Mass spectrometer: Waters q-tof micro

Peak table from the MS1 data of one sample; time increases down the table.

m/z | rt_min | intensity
645.537 | 6.14 | 2.2e3
619.510 | 6.14 | 8.2e3
563.540 | 6.14 | 5.2e3
808.662 | 6.14 | 2.6e3
657.594 | 6.14 | 1.5e3
710.385 | 6.14 | 4.0e3
616.595 | 6.14 | 1.5e3
758.606 | 6.15 | 7.8e3
946.727 | 6.15 | 4.9e3
581.550 | 6.15 | 4.4e3
774.644 | 6.15 | 1.7e3
656.595 | 6.15 | 2.7e3
564.542 | 6.15 | 2.1e3
772.659 | 6.15 | 1.4e3
1048.773 | 6.15 | 2.1e3
866.685 | 6.15 | 1.6e3
878.667 | 6.16 | 1.8e3
1158.054 | 6.16 | 1.5e3
789.610 | 6.16 | 1.3e3
582.556 | 6.16 | 2.2e3
537.525 | 6.16 | 9.7e3
555.536 | 6.16 | 4.4e3
593.491 | 6.16 | 3.7e3
314.277 | 6.17 | 2.2e3
688.534 | 6.17 | 3.0e3
788.611 | 6.17 | 2.7e3
666.602 | 6.18 | 4.9e3
732.580 | 6.18 | 2.2e3
942.692 | 6.18 | 1.8e3
877.644 | 6.18 | 1.7e3
801.673 | 6.18 | 1.6e3
732.589 | 6.18 | 2.3e3
671.559 | 6.18 | 8.6e3
830.708 | 6.18 | 4.8e3
367.321 | 6.18 | 3.8e3
876.649 | 6.18 | 3.1e3
902.730 | 6.18 | 1.7e3
631.569 | 6.18 | 1.6e3
687.533 | 6.19 | 7.1e3
667.607 | 6.19 | 2.7e3
882.637 | 6.19 | 2.1e3
689.533 | 6.19 | 1.5e3
866.661 | 6.19 | 1.1e4
836.638 | 6.19 | 2.0e3
934.648 | 6.19 | 2.0e3
960.651 | 6.19 | 1.8e3
721.502 | 6.19 | 2.3e3
605.550 | 6.20 | 6.9e3
668.619 | 6.20 | 2.8e3
928.748 | 6.20 | 2.0e3
798.678 | 6.20 | 7.3e3
632.632 | 6.20 | 4.2e3
780.669 | 6.20 | 3.2e3
852.675 | 6.20 | 3.0e3
690.685 | 6.20 | 1.6e3
935.660 | 6.20 | 1.5e3
186.221 | 6.20 | 1.3e3
579.534 | 6.20 | 8.8e3
339.289 | 6.20 | 5.4e3
918.692 | 6.20 | 2.8e3
654.617 | 6.20 | 2.5e3
827.700 | 6.20 | 1.7e3
341.305 | 6.21 | 1.1e4
313.274 | 6.21 | 9.5e3
760.608 | 6.21 | 4.1e3
790.559 | 6.21 | 2.8e3
852.685 | 6.21 | 2.0e3
894.691 | 6.21 | 1.1e4
614.571 | 6.21 | 9.3e3
606.552 | 6.21 | 3.6e3
623.559 | 6.21 | 2.7e3
837.688 | 6.21 | 2.0e3
761.623 | 6.21 | 1.6e3
916.669 | 6.21 | 1.3e3
772.274 | 6.23 | 8.2e3
863.697 | 6.23 | 7.4e3
1074.787 | 6.23 | 2.1e3
996.732 | 6.23 | 1.6e3
825.686 | 6.23 | 1.6e3
804.699 | 6.24 | 3.1e3
977.624 | 6.24 | 2.0e3
859.626 | 6.24 | 2.3e3
636.628 | 6.24 | 2.3e3
758.613 | 6.24 | 1.5e3
784.640 | 6.24 | 1.5e3
974.748 | 6.24 | 4.7e3
803.699 | 6.25 | 6.6e3
976.622 | 6.25 | 3.8e3
926.609 | 6.25 | 1.7e3
819.348 | 6.25 | 1.4e3
657.586 | 6.25 | 1.5e3
902.615 | 6.25 | 1.4e3
843.653 | 6.25 | 5.3e3
925.616 | 6.25 | 4.1e3
879.684 | 6.26 | 1.9e3
924.607 | 6.26 | 3.9e3
810.645 | 6.26 | 1.4e3
854.696 | 6.27 | 6.0e3
656.584 | 6.27 | 2.8e3
1050.781 | 6.27 | 1.7e3
866.694 | 6.28 | 2.5e3
867.682 | 6.28 | 2.2e3
893.699 | 6.28 | 1.5e3
839.160 | 6.28 | 1.5e3
1024.772 | 6.29 | 5.4e3
974.659 | 6.29 | 1.5e3
786.616 | 6.29 | 1.3e3
863.715 | 6.29 | 1.5e3
838.570 | 6.29 | 1.3e3
184.074 | 6.30 | 4.2e3
760.584 | 6.30 | 2.0e3
612.606 | 6.30 | 1.6e3
855.713 | 6.30 | 1.4e3
892.675 | 6.30 | 1.4e3
427.328 | 6.30 | 1.8e3
872.687 | 6.30 | 1.6e3
878.667 | 6.30 | 4.4e3
790.671 | 6.30 | 4.2e3
674.642 | 6.30 | 2.5e3
907.677 | 6.30 | 2.0e3
791.660 | 6.30 | 1.8e3
810.668 | 6.30 | 1.7e3
850.635 | 6.31 | 3.0e3
656.635 | 6.31 | 2.9e3
678.006 | 6.31 | 2.5e3
743.540 | 6.31 | 2.0e3
721.715 | 6.31 | 1.4e3
692.664 | 6.31 | 6.4e3
678.503 | 6.31 | 2.2e3
904.714 | 6.32 | 1.6e3
858.684 | 6.32 | 1.5e3
866.672 | 6.32 | 1.9e3
855.648 | 6.32 | 1.3e3
696.622 | 6.32 | 2.6e3
846.680 | 6.32 | 1.5e3
693.655 | 6.32 | 1.4e3
948.742 | 6.33 | 6.7e3
708.612 | 6.33 | 1.4e3
852.650 | 6.33 | 8.0e3
722.510 | 6.33 | 1.4e3
712.598 | 6.33 | 1.3e3
791.562 | 6.34 | 1.6e3
606.614 | 6.34 | 1.4e3
680.666 | 6.35 | 8.8e3
922.723 | 6.35 | 3.9e3
338.342 | 6.35 | 2.7e3
660.569 | 6.35 | 1.0e4
884.726 | 6.35 | 1.9e3
666.646 | 6.35 | 1.5e3
861.697 | 6.35 | 1.5e3
880.713 | 6.36 | 5.8e3
1050.790 | 6.37 | 5.8e3
860.696 | 6.37 | 3.3e3
824.612 | 6.37 | 1.9e3
650.628 | 6.37 | 1.8e3
923.742 | 6.37 | 1.6e3
708.508 | 6.38 | 3.0e3
688.610 | 6.38 | 1.9e3
186.223 | 6.38 | 1.3e3
974.756 | 6.38 | 8.4e3
1051.786 | 6.38 | 2.6e3
858.694 | 6.39 | 6.9e3
843.717 | 6.39 | 2.6e3
1000.773 | 6.40 | 1.1e4
884.711 | 6.40 | 6.8e3
854.696 | 6.40 | 4.3e3
632.633 | 6.40 | 3.4e3
870.747 | 6.41 | 4.0e3
902.673 | 6.41 | 1.4e3
843.729 | 6.41 | 3.4e3
871.770 | 6.41 | 1.4e3
790.554 | 6.41 | 1.8e3
722.511 | 6.41 | 1.7e3
972.744 | 6.42 | 3.2e3
828.678 | 6.42 | 3.2e3
815.610 | 6.42 | 1.5e3
790.594 | 6.42 | 1.5e3
829.710 | 6.43 | 5.4e3
784.644 | 6.43 | 2.0e3
842.726 | 6.43 | 1.5e3
709.513 | 6.43 | 1.5e3
810.656 | 6.43 | 2.2e3
831.592 | 6.43 | 2.4e3
805.566 | 6.44 | 2.1e3
949.743 | 6.44 | 1.8e3
805.578 | 6.44 | 2.7e3
789.599 | 6.44 | 2.6e3
828.652 | 6.44 | 1.7e3
833.706 | 6.44 | 1.5e3
833.683 | 6.44 | 2.6e3
857.725 | 6.44 | 2.2e3
852.690 | 6.44 | 1.6e3
694.680 | 6.45 | 3.6e3
948.740 | 6.45 | 2.7e3
949.760 | 6.45 | 1.5e3
833.673 | 6.45 | 2.0e3
832.686 | 6.46 | 6.3e3
839.699 | 6.46 | 5.7e3
856.716 | 6.46 | 4.4e3
802.665 | 6.46 | 2.2e3
